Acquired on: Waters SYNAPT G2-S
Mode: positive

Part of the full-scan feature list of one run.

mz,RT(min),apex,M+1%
115.087,1.18,3.7e3,-
258.133,1.18,2.8e3,14
212.053,1.18,2.0e3,-
171.113,1.18,1.5e3,-
432.149,1.18,1.5e3,-
129.103,1.18,1.5e3,-
230.139,1.18,1.4e3,-
453.079,1.18,1.4e3,-
198.123,1.18,1.3e3,-
221.081,1.18,1.3e3,-
139.087,1.18,9.6e2,-
204.123,1.18,9.5e2,-
164.035,1.18,8.1e2,-
437.106,1.18,7.9e2,-
243.145,1.18,7.6e2,-
203.049,1.18,6.6e2,-
475.156,1.18,5.9e2,-
172.061,1.18,5.3e2,-
237.088,1.18,5.1e2,-
316.137,1.18,4.4e2,-
273.093,1.18,4.3e2,-
160.097,1.20,7.9e3,-
200.103,1.20,4.2e3,-
182.081,1.20,2.9e3,-
382.149,1.20,2.7e3,24
310.129,1.20,1.3e3,-
242.113,1.20,1.1e3,-
449.231,1.20,1.1e3,-
302.066,1.20,1.0e3,-
206.118,1.20,9.8e2,-
202.119,1.20,9.3e2,-
260.197,1.20,7.5e2,-
318.040,1.20,6.1e2,-
198.075,1.21,5.4e3,-
152.034,1.21,4.7e3,-
205.053,1.21,3.1e3,-
147.046,1.21,2.3e3,-
313.150,1.21,2.1e3,-
294.154,1.21,1.8e3,-
156.113,1.21,1.8e3,-
342.082,1.21,1.7e3,-
166.086,1.21,1.6e3,-
347.155,1.21,1.5e3,-
483.122,1.21,1.5e3,-
137.060,1.21,1.4e3,-
152.056,1.21,1.2e3,-
114.055,1.21,1.0e3,-
217.064,1.21,8.5e2,-
253.082,1.21,8.0e2,-
312.118,1.21,7.3e2,-
327.099,1.21,7.0e2,-
284.123,1.21,6.5e2,-
572.745,1.21,6.0e2,-
230.076,1.21,5.4e2,-
311.132,1.21,5.3e2,-
265.085,1.23,6.4e3,13
243.079,1.23,4.3e3,-
353.084,1.23,3.1e3,-
222.079,1.23,2.8e3,-
230.113,1.23,2.6e3,-
240.086,1.23,2.6e3,-
343.161,1.23,2.2e3,-
218.102,1.23,2.1e3,-
348.128,1.23,2.0e3,-
219.080,1.23,1.6e3,-
158.118,1.23,1.6e3,-
169.061,1.23,1.1e3,-
288.102,1.23,7.5e2,-
123.045,1.23,6.4e2,-
218.139,1.25,8.7e3,-
301.139,1.25,4.3e3,-
283.129,1.25,3.7e3,-
184.108,1.25,2.8e3,-
214.108,1.25,1.7e3,-
303.070,1.25,1.4e3,-
477.740,1.25,1.1e3,-
326.086,1.25,6.1e2,-
295.077,1.25,5.2e2,-
221.092,1.27,8.9e3,-
212.103,1.27,7.6e3,-
122.025,1.27,7.6e3,-
132.012,1.27,7.4e3,-
175.087,1.27,7.3e3,-
128.071,1.27,6.8e3,-
215.103,1.27,6.4e3,-
192.033,1.27,5.8e3,-
173.092,1.27,4.7e3,-
289.049,1.27,4.2e3,-
149.071,1.27,3.9e3,-
240.036,1.27,3.7e3,-
307.059,1.27,3.0e3,-
243.043,1.27,2.7e3,-
166.098,1.27,1.6e3,-
601.257,1.27,1.6e3,-
261.054,1.27,1.5e3,-
265.155,1.27,1.4e3,-
214.017,1.27,1.2e3,-
262.018,1.27,1.1e3,-
302.135,1.27,9.8e2,-
133.050,1.27,8.0e2,-
